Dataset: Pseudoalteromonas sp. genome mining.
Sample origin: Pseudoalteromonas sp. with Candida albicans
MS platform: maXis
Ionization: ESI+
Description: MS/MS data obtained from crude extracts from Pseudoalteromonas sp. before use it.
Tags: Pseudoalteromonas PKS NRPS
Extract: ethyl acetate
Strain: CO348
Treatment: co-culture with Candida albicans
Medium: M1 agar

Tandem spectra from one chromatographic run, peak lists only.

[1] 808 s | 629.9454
mz	relative abundance
115.0743	91
117.0921	156
157.1219	1000
159.1328	70
175.1342	113
177.1109	87
191.1471	66
206.1320	116
215.1601	273
223.0590	92
233.1769	107
273.1957	96
274.2022	78
278.1355	66
291.2094	76
355.0706	114
356.0589	73
359.0314	87
371.2312	146
390.3002	78
411.2703	73
411.3719	68
429.2800	145
430.2903	122
461.8547	67
469.3080	144
487.3230	83
505.3697	71
545.3793	74
585.4066	159
611.4237	87
627.6528	80

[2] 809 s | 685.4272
mz	relative abundance
119.0726	12
147.1072	14
153.0965	10
157.1243	10
158.0894	13
191.7966	15
225.0447	14
252.1473	12
303.1866	12
313.2024	13
353.2308	10
359.0238	13
380.7469	10
440.2149	10
447.2857	16
465.3473	11
467.3025	16
495.2648	12
496.2600	12
499.9964	13
505.3286	20
527.6666	11
551.3358	13
552.3217	10
554.3733	14
563.3740	10
608.4092	16
609.3799	10
621.4171	26
622.4192	11
632.9084	10
633.3974	13
665.4686	12
682.6930	10
683.5697	10
685.4333	1000

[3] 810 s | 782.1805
mz	relative abundance
118.1211	203
157.1035	104
185.0777	68
207.0260	71
223.0610	183
224.0580	106
244.1689	63
267.0000	66
267.9962	87
269.9846	71
283.0457	192
283.2598	63
285.0030	120
299.0576	129
300.0587	185
301.0573	158
341.0286	65
343.0143	151
355.0679	361
356.0711	233
357.0648	332
358.0708	204
359.0371	133
359.0646	127
361.0262	209
371.0940	116
372.1132	141
373.0960	185
374.0945	83
431.0791	161
438.7894	89
446.1143	65
448.1119	88
779.5106	82
780.5226	105
782.1881	1000

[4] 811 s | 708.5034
mz	relative abundance
161.1355	57
186.0998	68
233.1961	75
299.0563	88
327.0763	96
331.2044	59
342.7434	100
351.7294	64
409.7841	60
431.7845	65
439.1997	373
477.3524	61
487.3257	86
495.2600	659
496.2690	230
497.2565	65
534.3914	67
551.3306	1000
552.3329	300
553.3335	95
563.3832	63
581.7095	101
607.3920	836
608.4061	166
609.4024	77
632.9425	58
663.4506	517
664.4432	225
665.4633	104
691.4734	107
705.4539	71
705.5231	70
705.8041	65
706.4288	90
706.5048	67
708.4994	111

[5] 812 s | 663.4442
mz	relative abundance
115.0738	47
121.0660	49
169.1221	59
173.1105	49
223.0547	47
283.2582	58
285.1413	59
315.2015	44
327.0855	52
353.2192	46
363.1595	60
379.3310	52
383.1390	95
389.2473	44
409.2631	43
433.2576	45
438.7867	46
439.1536	49
439.2015	435
440.2075	127
495.2621	1000
496.2700	309
497.2689	66
550.3552	66
551.3301	469
552.3325	145
583.3892	57
598.8821	44
607.3909	331
608.4008	122
609.4009	53
621.4016	46
632.4290	76
644.7549	51
661.4609	92
663.4434	187

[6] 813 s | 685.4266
mz	relative abundance
115.0742	7
380.2393	8
409.7647	8
441.2069	5
447.2885	6
467.3148	6
495.2667	17
496.2719	15
497.2708	9
505.3257	6
505.3751	5
552.3264	17
553.3345	8
583.3962	8
608.3839	9
609.4026	11
617.3754	6
622.4258	8
665.4582	6
679.4604	7
685.4349	1000

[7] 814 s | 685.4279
mz	relative abundance
117.0919	7
146.0969	6
216.1469	7
233.1806	6
351.2208	8
439.2003	5
440.1976	7
447.2858	5
467.7933	6
475.2704	5
495.2648	6
496.2726	7
497.2672	16
498.2744	14
518.9999	5
525.3375	7
551.3214	9
552.3250	19
553.3297	20
554.3373	8
607.3951	7
608.3964	14
609.4025	19
649.5084	5
663.1100	6
665.4564	13
671.9382	5
683.4286	5
683.7473	6
683.7979	5
685.4341	1000

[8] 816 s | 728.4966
mz	relative abundance
175.1376	61
233.1800	28
415.2773	22
679.5225	20
685.4374	1000
686.4420	491
687.4477	148
725.3598	21
726.3674	29
728.4966	296

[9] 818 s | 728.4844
mz	relative abundance
117.0938	70
157.0955	57
168.1127	46
175.1364	67
186.1224	99
233.1817	36
302.7064	40
313.2012	63
314.3212	33
342.2509	37
389.2585	33
417.2588	37
497.3273	34
505.3314	51
506.3452	33
516.3555	40
532.5229	42
537.9908	37
621.4376	52
667.1898	34
685.4442	1000
686.4476	525
687.4492	153
692.5044	35
704.1321	33
712.3531	41
724.9698	35
725.1788	37
725.8414	48
726.3596	43
726.4361	68
726.5169	58
726.9729	41

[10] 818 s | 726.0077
mz	relative abundance
117.0903	178
175.1319	70
176.1311	33
186.1207	45
190.1183	33
199.1209	39
203.1293	34
217.1032	33
233.1779	131
234.1805	42
291.2180	54
302.2179	58
313.2047	35
316.0621	30
331.2420	28
418.2555	30
430.2835	28
438.2708	36
441.3033	31
447.2958	40
456.9776	30
505.3309	35
506.3425	30
542.0257	35
593.4888	31
607.3999	56
685.4368	1000
686.4372	596
687.4445	89
707.7179	28
707.9833	28
708.2221	28
722.4705	50
722.5319	30
723.4935	32
724.4003	49

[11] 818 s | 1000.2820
mz	relative abundance
147.0636	49
167.0529	29
222.0707	29
223.0609	162
225.0534	59
266.9981	41
281.0531	290
282.0469	34
285.0063	103
286.0029	31
297.0843	59
299.0638	231
300.0568	47
301.0525	36
341.0169	278
342.0209	45
355.0673	1000
356.0719	299
357.0707	216
358.0665	57
359.0326	214
360.0257	182
361.0220	57
371.0968	301
372.1039	149
373.0934	95
374.1021	30
415.0310	60
416.0334	41
429.0894	297
430.0843	119
431.0868	43
445.1225	112
447.1106	53
503.1134	46
852.8395	33

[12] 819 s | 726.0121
mz	relative abundance
117.0864	196
129.0896	56
146.1065	67
175.1373	75
186.1285	86
204.1511	50
233.1720	185
244.1559	51
251.1803	62
255.1559	60
267.1829	51
291.2169	116
311.6950	48
321.2495	45
322.2138	57
333.1995	49
351.2214	43
407.3112	47
429.2761	45
447.3240	81
505.3322	50
545.3627	50
603.4020	45
607.3903	63
661.4343	44
663.4584	66
685.4344	1000
686.4369	327
687.4441	103
688.4386	77
689.4009	64
704.4509	56
724.2406	45
724.3887	63

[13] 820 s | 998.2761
mz	relative abundance
149.0423	113
222.0874	77
223.0652	224
225.0393	62
226.0445	75
266.1630	47
266.9935	117
281.0512	180
285.0095	187
297.0796	160
299.0588	199
300.0492	64
341.0192	103
342.0131	102
343.0066	58
355.0701	1000
356.0681	297
357.0664	65
359.0277	252
360.0369	65
361.0207	60
362.0605	51
371.1010	598
372.1010	175
373.0934	105
415.0379	71
429.0887	362
430.0853	119
431.0892	79
445.1200	243
446.1208	107
447.1184	76
503.1059	59
707.4620	48
862.2436	48
995.3323	74

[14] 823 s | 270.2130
mz	relative abundance
98.0582	52
99.0624	25
112.0725	51
112.1164	35
122.0955	32
124.0705	21
126.0897	131
127.0983	29
139.1214	30
140.1031	227
141.0876	58
141.1116	23
144.8590	24
148.0817	29
150.0858	41
167.0698	54
167.1148	251
168.0999	367
169.0801	94
169.1082	82
178.1116	24
179.1200	21
180.1373	30
181.1295	42
193.1329	58
206.1200	22
207.1443	181
208.1275	48
208.1494	30
214.1008	28
225.1578	1000
226.1110	31
226.1516	278
227.1674	37
253.1427	29
270.2132	140

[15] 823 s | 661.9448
mz	relative abundance
97.0615	88
102.1283	71
151.0830	96
173.1405	74
177.1193	71
215.1593	71
221.1425	86
230.1320	74
266.1915	76
273.1675	52
273.2014	51
277.2084	52
304.9764	50
307.1978	68
338.8828	85
430.2824	85
445.2834	87
446.2866	57
458.7946	64
467.2905	74
495.2697	75
551.3350	106
554.3896	94
556.8480	66
607.4060	65
632.9241	57
640.4097	52
658.4291	56
659.4377	148
659.4818	91
659.7708	199
660.0926	69
661.9517	1000

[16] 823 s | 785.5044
mz	relative abundance
95.0803	240
110.0980	242
124.0785	295
145.0881	231
171.1026	354
173.1544	357
203.1258	279
213.1106	267
229.1388	228
233.0971	340
233.1701	248
313.1854	251
319.2131	256
320.2192	228
350.1884	234
360.0513	253
415.2194	234
457.2821	245
470.3582	273
487.3196	240
497.2892	234
613.4041	326
642.9218	298
678.7688	220
737.5882	267
747.5079	237
768.0542	262
781.5169	329
782.0192	231
782.1868	223
782.4871	290
782.5441	836
783.0407	449
783.1946	362
783.5234	1000
783.6060	457

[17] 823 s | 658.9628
mz	relative abundance
100.0801	200
109.0968	218
157.1182	1000
177.1184	452
200.0915	236
206.1319	189
215.1549	278
229.0929	192
233.1669	533
251.1562	242
252.1390	178
261.1631	185
264.1398	304
285.1354	220
331.2300	198
341.3088	178
380.2429	178
380.7524	174
447.2876	293
455.7725	306
505.3223	187
545.3658	405
551.3109	247
564.4008	185
598.5214	194
612.4036	198
613.2448	185
619.5013	262
632.9034	209
655.4215	178
656.4620	278

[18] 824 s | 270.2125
mz	relative abundance
95.0824	31
96.0765	31
98.0610	86
100.0736	40
112.0747	70
113.0757	28
126.0890	60
139.1209	34
140.1075	165
141.1041	57
147.0989	36
150.0862	62
152.1051	26
161.1640	27
167.1167	230
167.1644	33
168.0984	636
169.1025	137
170.0861	28
179.1149	81
181.1286	28
182.1104	26
193.1439	37
194.1304	35
197.1285	29
199.0797	35
207.1478	338
208.1564	39
209.1351	32
211.1212	27
224.1295	55
225.1591	1000
226.1450	463
227.1437	37
239.1516	47
270.2154	168

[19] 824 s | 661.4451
mz	relative abundance
115.0673	24
124.0431	27
157.1198	49
158.1247	22
175.1243	26
203.0832	37
215.1625	40
216.1781	30
351.2250	25
371.2343	25
380.7570	30
447.3091	32
458.3158	29
487.3094	23
487.3445	24
495.2643	33
527.3779	27
612.9145	29
639.7444	28
644.3065	25
658.3704	34
658.4212	26
658.7784	23
659.4301	87
659.7608	28
661.4527	1000

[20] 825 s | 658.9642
mz	relative abundance
124.0764	726
157.1181	1000
159.1132	478
175.1076	803
177.1136	675
185.1442	561
215.1559	834
231.1569	618
233.1838	561
264.1725	656
271.8383	790
280.2760	573
309.2420	892
319.2174	700
324.2123	554
336.1778	503
351.7181	465
394.2320	548
406.2254	522
430.2781	580
431.3072	573
447.3008	624
467.3043	586
474.3344	700
561.3865	510
588.5378	681
619.4811	497
620.4968	471
620.5365	471
621.5132	663
657.4542	649

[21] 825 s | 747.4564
mz	relative abundance
163.0649	569
179.1146	679
199.0927	569
223.0580	569
235.2355	540
241.1445	591
243.2101	701
307.1143	832
349.2666	504
352.2206	679
375.2133	504
389.4318	686
463.2975	701
488.3532	489
490.5073	540
567.3710	540
583.4072	518
624.3679	569
660.2576	715
663.2552	752
689.7729	773
725.4929	657
729.4481	1000
733.4718	664
744.5137	518
745.4501	599
745.5205	898
745.5895	701
745.8585	759

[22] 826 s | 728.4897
mz	relative abundance
115.0709	16
117.0887	81
155.0976	18
175.1329	76
186.1272	21
215.1423	23
233.1725	72
234.1827	28
273.2004	27
351.7231	17
371.2141	19
487.3182	33
496.3242	23
507.3533	21
563.3731	22
601.4117	18
621.4173	18
622.4090	26
679.4934	18
680.4512	20
685.4333	158
686.4395	87
687.4418	33
702.8221	22
715.9512	19
725.3641	25
725.5012	26
726.0024	18
726.3747	59
726.5135	44
726.8156	21
728.4985	1000

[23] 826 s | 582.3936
mz	relative abundance
173.1524	789
175.0138	672
313.1924	1000
325.3116	844
419.2274	531
447.2731	875
500.8954	547
523.3955	539
563.3684	984
579.5673	594

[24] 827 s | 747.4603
mz	relative abundance
175.1314	33
187.1559	65
190.1222	50
219.1555	52
233.1761	41
282.2528	33
295.1566	44
349.2375	43
350.2062	35
442.3560	34
450.2870	36
505.3225	33
518.0815	48
571.4020	39
574.4765	39
582.8833	41
658.4444	33
710.5007	33
718.4960	36
725.3835	50
729.4622	90
730.4611	36
745.1978	40
745.4975	60
745.5525	38
747.4655	1000

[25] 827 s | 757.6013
mz	relative abundance
136.0822	372
155.1441	387
181.0850	342
197.0805	338
225.0469	446
239.0978	323
267.0358	383
319.2040	338
345.0088	338
452.2570	275
452.3474	271
456.3882	390
483.3658	387
486.1838	316
509.2693	268
553.4210	405
577.5140	253
626.4689	338
717.9387	320
720.7712	342
728.4963	1000
729.0112	543
737.5325	320
740.8494	320
754.9766	257
755.1649	331
755.4597	647
755.5195	405
755.6202	260

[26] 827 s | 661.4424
mz	relative abundance
97.0648	11
115.0692	16
157.1197	64
159.1402	14
177.1155	16
274.2142	11
315.1893	13
322.2470	10
331.2170	11
347.2721	12
371.2410	13
389.2493	13
429.2769	12
463.4743	11
488.3311	12
489.9934	12
505.3467	12
563.3816	12
658.4631	21
659.0096	12
659.4212	28
659.4811	16
659.7560	20
661.4507	1000

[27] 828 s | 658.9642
mz	relative abundance
97.1005	140
99.0711	234
157.1210	1000
158.1182	150
159.1372	218
175.1322	248
215.1636	453
235.1560	254
255.1475	157
273.2068	162
293.7022	137
353.2315	197
371.2341	138
411.2733	120
429.2704	165
430.2856	128
487.3235	160
523.2596	142
545.3624	131
554.3574	140
588.4755	127
619.5095	316
620.5123	248
657.4498	131

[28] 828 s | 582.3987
mz	relative abundance
101.0997	38
102.1256	85
155.0325	43
174.1454	38
183.1173	47
211.2381	46
231.1867	54
237.1095	54
288.1618	41
371.2465	64
430.2728	41
437.7162	41
448.3038	44
505.3301	49
563.3751	39
580.4820	46
582.4052	1000

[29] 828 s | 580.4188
mz	relative abundance
118.0913	299
125.1288	379
173.1517	1000
299.3176	308
313.1871	330
321.2315	308
327.3364	299
333.2426	362
369.2564	375
370.2896	379
373.2627	322
389.2369	415
455.3188	322
503.3586	433
511.3242	393
534.0416	317
543.3112	424
577.4167	375
578.4753	330
578.6683	603

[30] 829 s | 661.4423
mz	relative abundance
100.0875	11
115.0725	11
157.1177	49
158.1219	13
173.0998	11
185.1060	12
215.1608	26
223.1448	10
251.1887	14
273.2044	22
282.1845	10
293.2175	12
331.2445	12
371.2425	27
396.9249	10
411.2714	16
429.2838	14
487.3377	28
496.3130	11
505.3370	10
634.4633	12
651.4612	10
658.9618	12
659.1984	12
659.4141	20
659.4614	22
659.5062	21
659.7687	24
661.4504	1000

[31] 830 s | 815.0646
mz	relative abundance
115.1120	104
185.1312	83
214.1577	86
231.1927	180
243.1659	116
255.1671	84
265.1114	81
289.2384	74
295.2022	98
308.7012	81
314.2025	97
330.2323	80
351.2127	130
369.2763	87
380.2305	78
409.7586	81
429.2908	92
445.3059	85
447.3015	150
458.3079	92
467.3140	111
487.3256	81
503.3212	83
615.4232	86
621.4505	84
632.9097	83
679.4658	116
728.9880	97
747.5292	184
779.4868	89
811.5045	120
812.5496	107
813.4431	88
813.5045	212
813.5407	201
815.0760	1000

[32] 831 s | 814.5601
mz	relative abundance
173.1521	110
174.1550	69
177.1173	78
214.1555	116
233.1683	138
243.1770	57
261.1531	56
273.1813	73
277.0140	78
292.2233	68
336.8777	140
395.2766	61
409.2750	61
429.2954	121
525.3372	56
560.3325	74
563.3912	76
569.2581	66
583.8908	61
622.3958	70
623.3925	73
661.3945	74
717.5191	78
737.4393	54
744.4871	77
751.0040	57
758.0096	93
760.5659	78
797.5006	63
810.5992	72
810.6488	61
811.4941	150
811.6091	184
812.5911	145
812.6442	80
814.5676	1000

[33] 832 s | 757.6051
mz	relative abundance
110.1427	500
124.0825	585
149.0934	676
167.1262	592
197.0793	479
225.0430	740
238.9788	719
259.2044	662
305.2490	761
326.1770	789
356.2037	557
370.6525	486
371.1849	535
406.9949	577
456.3215	542
467.3165	500
487.3076	514
503.3591	493
505.2906	514
528.6699	564
551.5068	493
652.6115	571
661.9555	655
691.5221	472
697.4499	592
704.4444	655
728.4977	740
753.5376	599
754.3146	514
754.6182	1000
755.6801	500

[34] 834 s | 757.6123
mz	relative abundance
137.1297	36
138.0893	36
139.0355	44
151.1455	48
153.0908	60
207.0365	41
207.1707	39
216.0726	39
225.1834	42
237.1113	36
311.3375	58
342.9997	37
455.3454	42
478.3325	44
496.8224	40
505.3456	41
614.4435	66
697.4066	39
727.9476	46
729.5038	36
753.8406	51
754.5068	55
754.6005	69
755.3559	36
755.5466	50
757.6169	1000

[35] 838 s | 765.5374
mz	relative abundance
101.0701	164
102.1215	49
241.0856	43
265.1036	43
345.2140	44
351.1838	46
360.3245	53
361.1889	41
369.0985	43
435.1733	64
475.2821	46
634.4970	43
641.9463	46
657.4738	41
674.7098	56
705.0513	52
727.4835	62
744.1454	47
750.6946	46
761.5222	44
761.5870	71
762.5496	77
763.3820	44
763.4687	41
763.5482	122
764.0197	43
765.5421	1000

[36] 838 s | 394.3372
mz	relative abundance
134.0953	1000
182.1880	190
193.0989	207
196.9726	195
204.1141	190
205.0422	187
207.1371	214
228.1239	182
236.1367	307
273.1962	217
336.2114	242
348.2172	484
349.2195	249
349.2520	217
350.2096	200
376.2027	217

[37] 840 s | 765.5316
mz	relative abundance
101.0708	1000
102.1290	596
103.1290	322
134.0981	192
135.1248	187
139.0776	173
153.0813	201
154.1204	213
159.1227	199
173.0969	246
185.0776	206
189.1562	187
282.2533	163
425.2600	189
438.2946	260
467.8251	201
505.3471	158
521.3566	175
553.2225	163
583.9020	184
639.4518	173
673.5027	158
705.5406	163
708.1242	244
729.5051	192
761.4911	182
762.8417	168
763.1723	177
763.3545	161
763.5040	388
763.5456	298

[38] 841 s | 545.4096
mz	relative abundance
131.0530	31
175.0309	25
187.0226	29
249.1339	31
291.1932	463
292.1955	141
293.1347	35
322.1420	26
486.0938	31
496.2499	27
513.2727	33
542.4562	27
545.4150	1000

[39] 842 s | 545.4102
mz	relative abundance
153.0757	16
167.0652	22
171.1354	21
182.9655	18
229.0704	19
243.0492	15
272.9734	14
291.1906	526
292.1960	131
293.2002	23
293.9340	19
295.1141	17
407.2212	19
441.8180	17
518.2532	22
543.0362	19
543.3892	30
545.4179	1000

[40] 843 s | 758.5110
mz	relative abundance
101.0706	387
175.1317	594
175.1498	533
187.1522	425
231.1071	420
233.1787	476
283.2376	396
305.2287	387
338.1934	406
339.2403	500
351.7412	439
386.1576	406
429.2880	481
469.3303	519
475.2861	373
491.3145	387
503.3616	363
505.4071	387
545.4207	415
601.5075	392
673.5217	623
674.1118	420
675.5259	406
691.5092	491
692.5109	722
693.4608	439
698.7841	680
699.1132	377
713.5036	651
717.1202	406
732.4808	467
737.2051	406
737.4958	467
737.5326	425
755.4974	396
756.4959	1000
